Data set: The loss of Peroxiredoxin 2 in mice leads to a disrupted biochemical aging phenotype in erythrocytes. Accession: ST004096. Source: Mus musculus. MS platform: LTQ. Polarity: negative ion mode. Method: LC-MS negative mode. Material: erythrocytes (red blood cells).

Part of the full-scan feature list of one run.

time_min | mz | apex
3.18 | 174.2 | 2.0e3
3.19 | 462.2 | 8.0e3
3.19 | 417.9 | 1.6e3
3.20 | 268.6 | 1.9e3
3.21 | 316.7 | 3.1e3
3.21 | 356.2 | 1.6e3
3.21 | 350.5 | 1.8e3
3.21 | 235.1 | 1.5e3
3.22 | 132.2 | 4.6e3
3.22 | 294.1 | 2.7e3
3.22 | 296.2 | 1.8e3
3.23 | 314.6 | 1.5e3
3.24 | 328.2 | 2.6e3
3.24 | 385.1 | 2.2e3
3.24 | 337.4 | 1.8e3
3.24 | 434.8 | 1.6e3
3.24 | 503.9 | 2.1e3
3.24 | 341.0 | 1.6e3
3.25 | 197.1 | 9.3e3
3.25 | 327.0 | 3.8e3
3.25 | 325.1 | 2.5e3
3.25 | 290.7 | 2.2e3
3.25 | 304.4 | 1.6e3
3.26 | 328.7 | 3.4e3
3.26 | 258.6 | 2.5e3
3.26 | 356.7 | 2.2e3
3.26 | 474.4 | 2.0e3
3.26 | 249.3 | 2.0e3
3.27 | 122.3 | 1.3e4
3.27 | 202.3 | 5.1e3
3.27 | 263.3 | 2.0e3
3.27 | 292.2 | 1.6e3
3.27 | 492.0 | 3.4e3
3.27 | 248.6 | 1.7e3
3.28 | 300.5 | 3.1e3
3.28 | 323.0 | 1.5e3
3.29 | 240.1 | 8.9e3
3.29 | 286.9 | 2.3e3
3.29 | 251.5 | 1.6e3
3.30 | 373.1 | 4.0e3
